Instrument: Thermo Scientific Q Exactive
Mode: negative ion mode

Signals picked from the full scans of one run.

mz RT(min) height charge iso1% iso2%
283.264 9.59 3.1e5 1 22 -
233.064 9.59 1.6e5 - - -
411.107 9.59 1.2e5 - - -
94.030 9.59 9.2e4 - - -
169.087 9.59 8.1e4 - - -
278.054 9.59 7.8e4 - - -
136.991 9.59 7.5e4 - - -
226.801 9.59 6.5e4 - - -
171.831 9.59 4.7e4 - - -
216.087 9.59 4.0e4 - - -
96.970 9.62 2.7e5 - - -
295.166 9.62 1.5e5 - - -
371.179 9.62 1.3e5 - - -
308.044 9.62 1.3e5 - - -
281.248 9.62 9.8e4 - - -
242.151 9.62 9.4e4 - - -
129.929 9.62 9.4e4 - - -
388.183 9.62 9.4e4 - - -
71.013 9.62 6.4e4 - - -
219.100 9.64 3.5e5 1 11 -
136.863 9.64 3.4e5 - - -
317.148 9.64 3.4e5 - - -
377.122 9.64 3.3e5 1 9 37
409.147 9.64 2.7e5 - - -
321.080 9.64 2.2e5 - - -
194.045 9.64 2.0e5 - - -
113.061 9.64 1.9e5 - - -
244.099 9.64 1.8e5 - - -
214.069 9.64 1.6e5 - - -
120.016 9.64 1.4e5 - - -
430.223 9.64 1.0e5 - - -
512.285 9.64 8.9e4 - - -
225.795 9.64 7.7e4 - - -
334.020 9.64 7.5e4 - - -
282.096 9.64 6.4e4 - - -
128.045 9.64 6.4e4 - - -
220.146 9.64 6.4e4 - - -
304.052 9.64 6.1e4 - - -
415.067 9.64 3.9e4 - - -
306.049 9.66 3.6e5 - - -
359.150 9.66 2.3e5 - - -
167.836 9.66 1.9e5 - - -
343.172 9.66 1.6e5 - - -
214.833 9.66 1.4e5 - - -
212.834 9.66 1.4e5 - - -
299.137 9.66 1.4e5 - - -
448.196 9.66 1.1e5 - - -
323.156 9.66 1.1e5 - - -
215.065 9.66 1.1e5 - - -
252.083 9.66 9.8e4 - - -
256.236 9.66 9.7e4 - - -
138.860 9.66 7.0e4 - - -
450.191 9.66 7.0e4 - - -
190.120 9.66 6.8e4 - - -
285.156 9.66 6.2e4 - - -
170.079 9.69 3.2e5 - - -
170.082 9.69 6.2e4 - - -
197.087 9.69 5.9e4 - - -
227.004 9.69 5.4e4 - - -
131.138 9.71 3.1e5 - - -
76.970 9.71 2.0e5 - - -
236.105 9.71 1.5e5 - - -
169.833 9.71 1.5e5 - - -
221.800 9.71 1.4e5 - - -
191.034 9.71 1.2e5 - - -
226.013 9.71 1.1e5 - - -
171.832 9.71 8.6e4 - - -
130.246 9.71 8.4e4 - - -
436.240 9.71 7.8e4 - - -
171.020 9.71 6.9e4 - - -
227.074 9.71 5.3e4 - - -
228.064 9.73 1.4e5 - - -
166.064 9.73 1.3e5 - - -
223.798 9.73 1.3e5 - - -
175.001 9.73 9.3e4 - - -
95.980 9.73 8.9e4 - - -
100.004 9.73 6.5e4 - - -
163.040 9.73 6.0e4 - - -
198.954 9.73 5.3e4 - - -
130.957 9.73 5.2e4 - - -
145.050 9.73 5.0e4 - - -
127.076 9.73 4.9e4 - - -
99.045 9.73 4.5e4 - - -
120.057 9.73 4.4e4 - - -
173.004 9.76 1.9e5 - - -
147.031 9.76 1.6e5 - - -
121.014 9.76 1.2e5 - - -
317.139 9.76 9.9e4 - - -
171.102 9.76 9.8e4 - - -
130.245 9.76 9.0e4 - - -
162.019 9.76 6.2e4 - - -
216.830 9.76 5.3e4 - - -
221.093 9.78 2.2e5 - - -
112.999 9.78 4.3e4 - - -
130.182 9.78 3.9e4 - - -
130.109 9.80 1.4e5 - - -
190.120 9.80 7.0e4 - - -
103.956 9.80 5.9e4 - - -
352.213 9.80 4.8e4 - - -
109.040 9.82 3.5e5 - - -
218.093 9.82 9.6e4 - - -
74.961 9.82 5.9e4 - - -
140.963 9.85 9.7e4 - - -
180.926 9.85 6.0e4 - - -
164.139 9.87 6.1e4 - - -
222.936 9.87 4.7e4 - - -
139.015 9.90 9.7e4 - - -
243.062 9.90 6.0e4 - - -
156.066 9.90 4.3e4 - - -
198.892 9.90 3.9e4 - - -
138.019 9.92 3.4e5 - - -
128.035 9.92 5.3e4 - - -
71.013 9.92 5.1e4 - - -
85.999 9.94 1.2e5 - - -
158.939 9.94 7.5e4 - - -
190.121 9.94 6.4e4 - - -
89.051 9.94 4.4e4 - - -
173.957 9.94 4.1e4 - - -
231.018 9.97 3.7e5 - - -
140.963 9.97 1.1e5 - - -
91.031 9.97 5.7e4 - - -
135.971 9.99 3.0e5 - - -
196.025 9.99 1.7e5 - - -
196.994 9.99 1.5e5 - - -
118.030 9.99 8.5e4 - - -
123.989 9.99 8.4e4 - - -
223.020 9.99 8.3e4 - - -
299.006 9.99 7.5e4 - - -
139.087 9.99 7.1e4 - - -
221.030 9.99 5.9e4 - - -
232.979 9.99 5.7e4 - - -
172.957 10.01 3.7e5 - - -
122.033 10.01 2.0e5 - - -
154.947 10.01 2.0e5 - - -
152.995 10.01 7.9e4 - - -
283.028 10.01 7.5e4 - - -
190.026 10.01 6.9e4 - - -
227.058 10.01 6.0e4 - - -
189.041 10.01 6.0e4 - - -
130.051 10.04 1.1e5 - - -
141.070 10.04 1.1e5 - - -
89.051 10.04 5.2e4 - - -
183.069 10.04 4.0e4 - - -
219.077 10.06 1.2e5 - - -
124.984 10.06 8.2e4 - - -
224.165 10.09 4.3e5 1 13 -
119.035 10.09 1.8e5 - - -
87.020 10.09 1.5e5 - - -
123.048 10.09 1.4e5 - - -
149.024 10.09 1.1e5 - - -
200.023 10.09 8.8e4 - - -
354.102 10.09 6.3e4 - - -
203.029 10.09 5.8e4 - - -
84.009 10.09 5.5e4 - - -
165.019 10.09 5.2e4 - - -
124.051 10.09 4.6e4 - - -
235.072 10.11 1.5e5 - - -
130.052 10.11 1.2e5 - - -
265.074 10.11 1.0e5 - - -
235.181 10.11 6.5e4 - - -
189.954 10.11 5.9e4 - - -
88.998 10.11 5.5e4 - - -
110.036 10.11 4.3e4 - - -
103.022 10.11 4.0e4 - - -
168.066 10.13 3.7e5 1 11 -
130.108 10.13 2.7e5 - - -
286.088 10.13 1.8e5 - - -
252.083 10.13 1.2e5 - - -
151.040 10.13 1.0e5 - - -
294.093 10.13 8.3e4 - - -
254.143 10.13 6.7e4 - - -
226.801 10.13 6.2e4 - - -
180.037 10.13 5.8e4 - - -
240.995 10.13 5.3e4 - - -
131.101 10.13 5.3e4 - - -
273.102 10.13 5.2e4 - - -
425.175 10.13 5.1e4 - - -
167.071 10.13 5.1e4 - - -
108.045 10.13 4.4e4 - - -
130.065 10.16 2.7e5 - - -
130.114 10.16 1.5e5 - - -
314.155 10.16 1.4e5 - - -
224.803 10.16 1.4e5 - - -
226.120 10.16 9.7e4 - - -
129.992 10.16 7.2e4 - - -
254.075 10.16 7.2e4 - - -
288.085 10.16 7.0e4 - - -
399.142 10.16 5.9e4 - - -
304.052 10.16 5.0e4 - - -
233.056 10.18 1.7e5 - - -
219.020 10.18 1.7e5 - - -
365.166 10.18 1.6e5 - - -
169.833 10.18 1.3e5 - - -
308.044 10.18 1.2e5 - - -
130.106 10.18 1.2e5 - - -
130.058 10.18 1.1e5 - - -
289.079 10.18 1.0e5 - - -
130.118 10.18 8.3e4 - - -
222.021 10.18 7.7e4 - - -
251.111 10.18 7.2e4 - - -
96.977 10.18 6.9e4 - - -
210.931 10.18 6.9e4 - - -
157.872 10.18 6.8e4 - - -
159.066 10.18 6.3e4 - - -
174.056 10.18 6.0e4 - - -
512.225 10.18 5.8e4 - - -
299.164 10.18 4.9e4 - - -
134.866 10.20 4.5e5 - - -
188.046 10.20 3.3e5 - - -
246.066 10.20 2.1e5 - - -
377.122 10.20 2.0e5 - - -
155.874 10.20 1.7e5 - - -
269.121 10.20 1.6e5 - - -
204.055 10.20 1.6e5 - - -
167.836 10.20 1.5e5 - - -
299.137 10.20 1.3e5 - - -
149.944 10.20 1.1e5 - - -
171.831 10.20 8.1e4 - - -
142.051 10.20 7.9e4 - - -
164.035 10.20 7.2e4 - - -
156.964 10.20 6.8e4 - - -
353.078 10.20 5.7e4 - - -
343.172 10.22 3.9e5 1 17 15
359.150 10.22 3.9e5 1 15 -
285.157 10.22 3.6e5 - - -
306.049 10.22 3.3e5 - - -
170.079 10.22 3.2e5 - - -
336.148 10.22 2.8e5 1 17 -
119.035 10.22 2.4e5 - - -
317.139 10.22 2.1e5 - - -
215.065 10.22 2.0e5 - - -
430.223 10.22 1.9e5 1 17 -
414.245 10.22 1.7e5 1 38 -
227.075 10.22 1.6e5 - - -
228.064 10.22 1.5e5 - - -
214.069 10.22 1.4e5 - - -
221.018 10.22 1.3e5 - - -
448.196 10.22 9.7e4 - - -
267.090 10.22 9.2e4 - - -
215.014 10.22 7.9e4 - - -
150.948 10.22 7.4e4 - - -
264.032 10.22 6.5e4 - - -
436.240 10.22 5.9e4 - - -
190.108 10.22 5.3e4 - - -
127.076 10.22 4.6e4 - - -
146.908 10.25 2.2e5 - - -
338.164 10.25 1.5e5 - - -
150.056 10.25 1.4e5 - - -
166.051 10.25 8.7e4 - - -
221.800 10.25 8.4e4 - - -
136.040 10.25 7.9e4 - - -
192.104 10.25 7.4e4 - - -
194.955 10.25 6.5e4 - - -
441.152 10.25 6.4e4 - - -
276.044 10.25 6.0e4 - - -
318.054 10.25 5.4e4 - - -
93.046 10.27 2.6e5 - - -
146.045 10.27 2.3e5 - - -
147.946 10.27 1.9e5 - - -
90.971 10.27 1.4e5 - - -
192.958 10.27 9.6e4 - - -
136.861 10.27 8.9e4 - - -
323.156 10.27 8.3e4 - - -
423.286 10.27 7.1e4 - - -
379.118 10.27 7.1e4 - - -
370.079 10.27 6.9e4 - - -
246.028 10.27 5.6e4 - - -
126.020 10.27 5.5e4 - - -
108.937 10.27 5.3e4 - - -
192.030 10.27 5.1e4 - - -
378.126 10.27 4.7e4 - - -
131.137 10.29 4.0e5 - - -
116.972 10.29 3.1e5 - - -
190.042 10.29 1.1e5 - - -
102.019 10.29 1.0e5 - - -
148.906 10.29 1.0e5 - - -
118.969 10.29 1.0e5 - - -
74.023 10.29 9.5e4 - - -
76.012 10.29 7.9e4 - - -
118.051 10.29 4.6e4 - - -
355.093 10.29 4.4e4 - - -
130.109 10.32 2.1e5 - - -
130.066 10.32 1.6e5 - - -
130.051 10.32 1.5e5 - - -
130.059 10.32 1.2e5 - - -
130.055 10.32 8.0e4 - - -
85.029 10.32 7.8e4 - - -
145.050 10.32 6.8e4 - - -
327.181 10.32 5.8e4 - - -
126.056 10.32 5.3e4 - - -
123.858 10.32 4.9e4 - - -
307.052 10.32 4.3e4 - - -
128.036 10.32 4.1e4 - - -
117.019 10.34 2.7e5 - - -
130.065 10.34 1.6e5 - - -
74.024 10.34 1.6e5 - - -
328.069 10.34 7.9e4 - - -
204.970 10.34 7.3e4 - - -
214.083 10.34 6.3e4 - - -
105.979 10.34 5.9e4 - - -
157.872 10.34 5.9e4 - - -
222.936 10.34 4.8e4 - - -
190.121 10.34 4.5e4 - - -
91.031 10.34 4.5e4 - - -
159.023 10.34 4.1e4 - - -
77.015 10.36 2.2e5 - - -
88.004 10.36 1.1e5 - - -
145.040 10.36 4.1e4 - - -
176.981 10.39 9.0e4 - - -
122.025 10.39 6.3e4 - - -
72.009 10.39 4.9e4 - - -
213.015 10.39 4.8e4 - - -
162.960 10.39 4.3e4 - - -
120.987 10.39 3.9e4 - - -
282.155 10.41 1.3e5 - - -
221.104 10.41 6.8e4 - - -
153.922 10.41 4.1e4 - - -
151.061 10.43 3.7e5 1 8 -
128.072 10.43 3.0e5 1 10 -
123.020 10.43 4.6e4 - - -
147.986 10.46 2.9e5 - - -
148.100 10.46 2.4e5 - - -
286.078 10.46 1.4e5 - - -
199.055 10.48 3.3e5 - - -
141.071 10.48 8.5e4 - - -
180.926 10.48 5.9e4 - - -
159.015 10.48 4.9e4 - - -
187.037 10.48 4.9e4 - - -
211.082 10.48 4.2e4 - - -
268.068 10.48 3.9e4 - - -
135.971 10.50 2.6e5 - - -
175.984 10.50 2.2e5 - - -
100.040 10.50 1.8e5 - - -
244.031 10.50 1.2e5 - - -
301.120 10.50 9.4e4 - - -
156.078 10.50 7.8e4 - - -
99.009 10.50 6.3e4 - - -
207.999 10.50 5.5e4 - - -
232.026 10.50 5.1e4 - - -
149.043 10.53 2.0e5 - - -
112.985 10.53 1.3e5 - - -
306.033 10.53 1.1e5 - - -
114.019 10.53 7.7e4 - - -
149.041 10.53 7.3e4 - - -
158.939 10.53 6.8e4 - - -
324.005 10.53 5.0e4 - - -
290.055 10.55 1.3e5 - - -
188.036 10.55 1.1e5 - - -
319.076 10.55 9.8e4 - - -
222.012 10.55 8.1e4 - - -
144.030 10.55 7.0e4 - - -
270.039 10.55 6.2e4 - - -
131.994 10.55 5.0e4 - - -
264.022 10.57 7.9e4 - - -
157.872 10.57 4.1e4 - - -
148.101 10.60 2.7e5 - - -
123.989 10.62 1.1e5 - - -
188.939 10.65 4.9e4 - - -
181.009 10.67 1.5e5 - - -
233.021 10.72 1.8e5 - - -
332.144 10.74 4.5e5 1 9 -
134.894 10.77 3.5e5 - - -
206.002 10.79 1.6e5 - - -
141.070 10.79 9.3e4 - - -
130.135 10.82 2.5e5 - - -
136.891 10.82 1.2e5 - - -
176.092 10.84 6.1e4 - - -
176.983 10.96 4.1e4 - - -
372.058 10.99 4.2e4 - - -
141.070 11.01 1.2e5 - - -
223.020 11.01 1.1e5 - - -
256.995 11.06 9.4e4 - - -
240.964 11.06 4.3e4 - - -
140.964 11.09 1.2e5 - - -
246.981 11.11 5.3e4 - - -
143.991 11.14 1.5e5 - - -
130.040 11.14 8.4e4 - - -
77.015 11.21 1.1e5 - - -
236.992 11.21 8.4e4 - - -
163.040 11.23 2.8e5 - - -
148.970 11.26 5.3e4 - - -
235.953 11.28 1.1e5 - - -
278.000 11.28 9.3e4 - - -
217.104 11.28 6.2e4 - - -
278.043 11.28 6.2e4 - - -
193.910 11.28 5.8e4 - - -
398.123 11.28 5.0e4 - - -
248.072 11.28 4.8e4 - - -
238.025 11.31 4.1e5 1 9 30
163.040 11.31 3.8e5 1 9 -
93.034 11.31 2.2e5 - - -
405.104 11.31 1.8e5 1 19 -
344.072 11.31 1.1e5 1 19 -
278.034 11.31 1.0e5 - - -
194.905 11.31 9.2e4 - - -
276.054 11.31 8.5e4 - - -
441.081 11.31 7.5e4 - - -
399.096 11.31 6.9e4 - - -
459.108 11.31 5.9e4 - - -
356.028 11.31 5.9e4 - - -
